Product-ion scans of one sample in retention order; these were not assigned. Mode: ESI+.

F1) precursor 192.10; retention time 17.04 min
strong (>30%): 105.953

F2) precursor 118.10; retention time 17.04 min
strong (>30%): 58.065
medium (5-30%): 55.935 59.073 59.931 61.928 76.932 83.928

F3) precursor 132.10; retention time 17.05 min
strong (>30%): 62.928
medium (5-30%): 61.929 62.980 72.938 90.901 102.954 103.952 103.959

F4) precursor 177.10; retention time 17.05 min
strong (>30%): 59.928 94.898 135.925 177.098
medium (5-30%): 89.063 91.057 98.960 149.025
weak (<5%): 65.037

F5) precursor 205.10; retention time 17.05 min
strong (>30%): 79.056 123.082 123.096 149.018 159.090
medium (5-30%): 123.071

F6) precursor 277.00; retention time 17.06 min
strong (>30%): 171.131 235.179

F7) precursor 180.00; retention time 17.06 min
strong (>30%): 137.923 165.077

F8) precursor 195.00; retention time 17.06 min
strong (>30%): 77.041 89.058 95.049 121.028 133.084 149.062 167.070 177.092
medium (5-30%): 65.038 93.033 123.074 163.077

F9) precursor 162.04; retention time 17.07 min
strong (>30%): 73.027 99.968 116.071 146.094
medium (5-30%): 57.937 72.045 88.079
weak (<5%): 58.945 70.066

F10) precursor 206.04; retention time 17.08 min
strong (>30%): 160.120

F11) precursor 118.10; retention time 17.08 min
strong (>30%): 58.065 76.933
medium (5-30%): 59.068 59.074 59.931 61.927 68.942 72.939
weak (<5%): 57.930

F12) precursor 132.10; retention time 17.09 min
strong (>30%): 62.929
medium (5-30%): 61.926 103.950 103.957
weak (<5%): 90.899

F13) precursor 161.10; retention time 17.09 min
strong (>30%): 119.081 146.081
medium (5-30%): 104.057 115.049 133.059

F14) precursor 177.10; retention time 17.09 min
strong (>30%): 59.930 94.899 135.924
medium (5-30%): 149.016 149.027

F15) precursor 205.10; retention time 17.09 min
strong (>30%): 123.077 123.087 149.021

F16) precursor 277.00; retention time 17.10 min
strong (>30%): 129.883 135.919 179.113 217.851 217.881
medium (5-30%): 107.090

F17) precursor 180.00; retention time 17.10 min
strong (>30%): 97.939 134.092

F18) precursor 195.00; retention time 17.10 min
strong (>30%): 95.048 121.026 149.057 167.071
medium (5-30%): 67.053 69.073 77.039 89.062 93.069 133.085 151.101 163.071 177.113 177.163

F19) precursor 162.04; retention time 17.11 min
strong (>30%): 73.028 116.071 146.093 147.114
medium (5-30%): 57.932 99.969 116.060 144.064
weak (<5%): 57.938

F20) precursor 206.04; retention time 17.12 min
strong (>30%): 91.054 124.083
medium (5-30%): 160.098

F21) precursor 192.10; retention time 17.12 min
strong (>30%): 149.054

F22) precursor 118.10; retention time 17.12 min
strong (>30%): 58.065 61.926
medium (5-30%): 59.072 59.930 76.930 76.933
weak (<5%): 56.048

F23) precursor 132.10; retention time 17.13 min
strong (>30%): 62.929 103.957
medium (5-30%): 90.903 102.955 132.103
weak (<5%): 61.926 63.926

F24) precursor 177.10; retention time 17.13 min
strong (>30%): 94.897 135.926 149.019
medium (5-30%): 57.931 91.050 115.051 121.027 159.083 177.096
weak (<5%): 79.053 81.069 93.031

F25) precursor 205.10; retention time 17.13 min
strong (>30%): 123.079
medium (5-30%): 115.057 119.085 145.097 149.014

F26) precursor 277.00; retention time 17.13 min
strong (>30%): 83.084 131.083 173.092 179.108 217.857

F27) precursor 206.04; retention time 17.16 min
strong (>30%): 91.055
medium (5-30%): 123.079

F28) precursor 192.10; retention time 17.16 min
strong (>30%): 73.026 105.066 106.966

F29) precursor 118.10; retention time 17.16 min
strong (>30%): 58.065 59.073 76.931
medium (5-30%): 59.928 61.926 61.933
weak (<5%): 71.930

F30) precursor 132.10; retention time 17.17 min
strong (>30%): 62.928
medium (5-30%): 61.930 90.901 103.953 103.959

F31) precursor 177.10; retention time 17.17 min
strong (>30%): 94.899 135.925 149.021
medium (5-30%): 57.934 77.041 91.055 98.959 100.958 121.096 135.112 159.032

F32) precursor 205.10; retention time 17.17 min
strong (>30%): 115.051 117.069 123.080 145.100
medium (5-30%): 79.061 91.055 127.064 129.075 141.063 149.018 149.032 153.068 163.048 187.141

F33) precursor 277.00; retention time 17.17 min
strong (>30%): 129.877
medium (5-30%): 129.068

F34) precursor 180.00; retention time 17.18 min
strong (>30%): 162.092
medium (5-30%): 108.074

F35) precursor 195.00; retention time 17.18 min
strong (>30%): 77.038 95.046 121.025 135.115 149.060 167.066 167.080
medium (5-30%): 65.040 89.061 91.053 121.062 163.078 177.113 177.165

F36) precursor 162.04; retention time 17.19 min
strong (>30%): 73.029 116.069
medium (5-30%): 57.932 70.062 72.046 98.958 99.972 116.076 117.073 126.967 131.069 132.080 146.096 147.101

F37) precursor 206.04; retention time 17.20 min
strong (>30%): 73.031 142.079 143.077 146.104

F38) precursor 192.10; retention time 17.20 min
strong (>30%): 65.033 91.059 134.094 192.102

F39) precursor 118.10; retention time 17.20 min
strong (>30%): 58.066 59.071 59.931 61.927 76.931
medium (5-30%): 72.935 92.058

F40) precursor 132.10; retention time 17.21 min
strong (>30%): 62.928 103.954
medium (5-30%): 61.928 90.902
weak (<5%): 90.911

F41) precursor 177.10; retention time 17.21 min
strong (>30%): 79.054 94.900 131.079 135.115 135.925
medium (5-30%): 77.037 91.062 92.059 95.083 107.083 117.072 121.030 149.018 149.029

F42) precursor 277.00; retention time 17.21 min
strong (>30%): 277.059 277.112 277.145 277.211
medium (5-30%): 277.084 277.178 277.246

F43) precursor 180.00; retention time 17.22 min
strong (>30%): 92.060

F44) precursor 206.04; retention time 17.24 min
strong (>30%): 67.053 91.051 118.074 123.084 129.067 146.107 165.072 170.100 188.112
medium (5-30%): 146.097

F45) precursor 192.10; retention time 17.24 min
strong (>30%): 59.928 132.085 141.072 151.063
medium (5-30%): 100.953 119.950

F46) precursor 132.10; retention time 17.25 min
strong (>30%): 62.928
medium (5-30%): 61.928 90.899 103.956
weak (<5%): 102.955

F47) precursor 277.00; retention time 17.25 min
strong (>30%): 119.088 122.968 202.993 233.055

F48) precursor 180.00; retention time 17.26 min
strong (>30%): 108.081

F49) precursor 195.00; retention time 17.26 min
strong (>30%): 77.039 95.047 121.028 149.058 167.066
medium (5-30%): 65.036 79.052 91.054 133.091 135.114 151.113 163.074 165.069 177.128

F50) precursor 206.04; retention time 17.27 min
strong (>30%): 118.072 146.104
medium (5-30%): 91.050 142.072 170.105

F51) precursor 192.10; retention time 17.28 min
strong (>30%): 79.052 132.082

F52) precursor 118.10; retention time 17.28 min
strong (>30%): 58.064
medium (5-30%): 57.932 59.076 59.932 61.926 76.933
weak (<5%): 59.072

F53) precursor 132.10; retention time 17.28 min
strong (>30%): 62.928 103.956
medium (5-30%): 61.927 90.899 102.952

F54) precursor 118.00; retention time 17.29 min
strong (>30%): 58.064 76.931
medium (5-30%): 59.069 59.930 61.927
weak (<5%): 99.969

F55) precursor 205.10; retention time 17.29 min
strong (>30%): 91.054 115.054 128.059 130.082 143.085 145.098 169.099 187.119
medium (5-30%): 79.052 105.064 117.069 123.080 145.107 187.105

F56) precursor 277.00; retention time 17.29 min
strong (>30%): 217.858

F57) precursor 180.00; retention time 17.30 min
strong (>30%): 120.090 146.098
medium (5-30%): 73.027

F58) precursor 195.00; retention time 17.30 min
strong (>30%): 77.040 95.047 121.025 167.067
medium (5-30%): 65.036 121.101 133.091 139.037 149.058 149.135 163.073 165.066
weak (<5%): 51.024 57.932

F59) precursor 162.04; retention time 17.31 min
strong (>30%): 73.027 98.960 116.069
medium (5-30%): 55.020 58.942 70.067 91.051 117.072 144.069 146.087 146.102 147.108
weak (<5%): 57.934 131.069

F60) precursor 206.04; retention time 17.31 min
strong (>30%): 105.068 124.082 170.106

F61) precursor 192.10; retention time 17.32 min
strong (>30%): 120.080 132.082 146.106
medium (5-30%): 91.051 100.956

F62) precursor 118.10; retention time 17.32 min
strong (>30%): 58.065 59.929 76.934
medium (5-30%): 59.073 61.926 72.939
weak (<5%): 57.936

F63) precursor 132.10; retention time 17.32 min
strong (>30%): 62.928
medium (5-30%): 61.930 90.898 102.957 103.947 103.955
weak (<5%): 117.060

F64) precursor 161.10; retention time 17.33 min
strong (>30%): 91.053 119.089 133.073 146.083
medium (5-30%): 65.037 77.043 82.980 98.963 105.074 128.053 133.095 133.102 145.076

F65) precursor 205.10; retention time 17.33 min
strong (>30%): 91.053 121.103 123.076 145.096 149.030 169.093
medium (5-30%): 93.068 105.069 131.084 159.083

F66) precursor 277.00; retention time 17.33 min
strong (>30%): 159.113 162.972 235.846

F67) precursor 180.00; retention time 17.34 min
strong (>30%): 73.026 91.057 108.077 139.005

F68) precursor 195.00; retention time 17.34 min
strong (>30%): 77.037 95.047 167.069
medium (5-30%): 55.053 57.068 65.037 91.054 93.035 121.018 121.028 121.093 135.080 149.057 149.073

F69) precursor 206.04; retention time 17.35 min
strong (>30%): 73.029 147.061

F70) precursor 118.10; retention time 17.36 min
strong (>30%): 58.064
medium (5-30%): 59.072 59.927 61.928 76.930 76.939
weak (<5%): 61.922

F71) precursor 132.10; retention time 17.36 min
strong (>30%): 62.928 90.903
medium (5-30%): 61.933 63.924 92.052 103.954

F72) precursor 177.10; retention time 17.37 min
strong (>30%): 79.052 91.051 94.897 121.096 135.927 149.020
medium (5-30%): 57.933 59.927 77.035 81.068 98.965 105.066 135.918 161.110

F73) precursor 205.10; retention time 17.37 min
strong (>30%): 79.054 91.052 131.088 143.082 145.104
medium (5-30%): 149.015 187.154

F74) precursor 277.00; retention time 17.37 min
strong (>30%): 79.056 95.084 135.932

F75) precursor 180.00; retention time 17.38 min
strong (>30%): 165.084
medium (5-30%): 73.027

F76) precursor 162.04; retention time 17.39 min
strong (>30%): 73.027 116.068 146.093
medium (5-30%): 57.934 70.067 146.086

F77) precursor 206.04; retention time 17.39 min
strong (>30%): 70.066 73.027 124.085

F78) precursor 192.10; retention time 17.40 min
strong (>30%): 119.054

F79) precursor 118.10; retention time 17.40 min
strong (>30%): 58.065 59.072 61.927
medium (5-30%): 59.930 76.932 89.937 92.059

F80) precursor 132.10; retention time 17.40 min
strong (>30%): 62.928 103.954
medium (5-30%): 61.927 90.053 90.898

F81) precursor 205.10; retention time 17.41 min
strong (>30%): 123.081
medium (5-30%): 79.057 91.049 107.083 149.024 205.096

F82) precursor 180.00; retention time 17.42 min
strong (>30%): 108.079 138.962

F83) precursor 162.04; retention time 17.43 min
strong (>30%): 73.026 116.071
medium (5-30%): 70.060 72.043 116.061 146.097 147.095
weak (<5%): 57.940

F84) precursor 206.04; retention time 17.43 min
strong (>30%): 73.026 160.093

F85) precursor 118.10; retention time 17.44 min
strong (>30%): 58.063
medium (5-30%): 57.937 58.950 59.073 59.930 61.927 71.928 76.931
weak (<5%): 98.962

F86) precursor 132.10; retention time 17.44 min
strong (>30%): 62.928 103.958
medium (5-30%): 61.924 86.095 90.904 102.946
weak (<5%): 102.957

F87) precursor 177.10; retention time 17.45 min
strong (>30%): 94.897 135.925
medium (5-30%): 59.927 77.044 93.068 107.080 115.060 121.034 121.099 149.028 159.113 161.109
weak (<5%): 59.933 65.039

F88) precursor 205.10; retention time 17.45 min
strong (>30%): 91.054 123.078 149.019
medium (5-30%): 77.044 135.115 145.098

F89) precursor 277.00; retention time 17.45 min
strong (>30%): 93.067 135.117
medium (5-30%): 81.064

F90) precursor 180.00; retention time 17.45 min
strong (>30%): 108.074
medium (5-30%): 137.058

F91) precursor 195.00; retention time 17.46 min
strong (>30%): 77.038 95.047 95.077 121.029 167.068 177.161
medium (5-30%): 65.038 89.064 91.052 93.033 93.071 121.020 163.071 177.088

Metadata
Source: Mus musculus
Instrument: ABI Sciex 5600 TripleTOF
Study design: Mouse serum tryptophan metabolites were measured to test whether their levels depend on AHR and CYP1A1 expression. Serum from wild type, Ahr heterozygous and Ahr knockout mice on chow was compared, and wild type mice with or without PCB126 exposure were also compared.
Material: serum
Genotype: wild type
Treatment: untreated control
This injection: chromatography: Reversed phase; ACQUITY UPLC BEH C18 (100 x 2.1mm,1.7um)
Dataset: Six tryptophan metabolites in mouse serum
